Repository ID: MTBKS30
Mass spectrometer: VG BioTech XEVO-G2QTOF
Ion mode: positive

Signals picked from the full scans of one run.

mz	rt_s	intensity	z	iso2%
103.051	107	6.5e1	-	-
142.122	108	3.0e2	-	-
140.107	115	1.6e2	-	-
611.158	187	3.8e2	-	-
287.054	188	1.8e3	-	-
449.107	188	1.3e3	-	-
145.028	193	3.3e2	-	-
303.049	234	4.8e3	1	-
465.098	236	2.4e2	-	-
153.018	236	4.1e1	-	-
287.054	251	3.7e3	1	-
449.111	251	1.3e2	-	-
187.077	273	4.9e1	-	-
625.289	274	2.8e3	-	-
606.273	274	2.2e3	-	-
608.277	274	1.2e3	-	-
169.085	274	7.6e2	-	-
281.150	274	2.6e2	-	-
213.128	274	4.4e1	-	-
170.088	275	2.7e2	-	-
125.097	275	1.5e2	-	-
199.112	275	5.7e1	-	-
591.284	278	3.3e3	-	-
609.294	278	3.0e3	-	-
404.188	278	8.1e2	-	-
572.270	278	4.8e2	-	-
123.079	278	2.1e2	-	-
125.058	278	1.8e2	-	-
149.094	278	1.6e2	-	-
107.087	279	6.1e1	-	-
147.117	279	3.8e1	-	-
209.091	280	4.2e1	-	-
133.100	285	8.2e2	-	-
137.095	285	4.7e2	-	-
422.201	316	3.7e2	-	-
169.083	325	2.7e2	-	-
123.077	325	2.1e2	-	-
125.096	325	1.6e2	-	-
107.086	325	5.2e1	-	-
123.081	326	2.7e2	-	-
169.086	332	1.2e3	1	-
583.223	332	7.3e2	-	-
1201.460	333	1.6e3	1	-
485.252	333	4.3e2	-	-
1204.472	333	1.5e2	-	-
584.207	333	1.3e2	-	-
565.213	333	1.2e2	-	-
1183.452	333	9.0e1	-	-
449.237	333	1.2e2	-	-
1204.434	333	6.8e1	-	-
157.102	343	1.3e2	-	-
531.206	350	8.2e2	-	-
533.211	350	5.4e1	-	-
415.229	351	1.2e2	-	-
169.083	403	8.4e1	-	-
95.086	655	8.4e1	-	-
224.164	663	5.8e2	-	-
607.292	684	9.4e3	1	-
1213.576	684	1.8e3	1	27
106.904	702	9.2e1	-	-
108.902	705	5.8e1	-	-
149.925	722	9.6e1	-	-
149.930	725	2.3e2	-	-
106.904	726	5.3e1	-	-
147.933	731	1.3e2	-	-
147.929	732	2.2e2	-	-
108.904	734	6.3e1	-	-
149.932	736	1.8e2	-	-
147.929	742	1.9e2	-	-
149.928	746	1.8e2	-	-
147.929	757	1.9e2	-	-
97.968	787	1.2e2	-	-
113.966	796	3.7e1	-	-
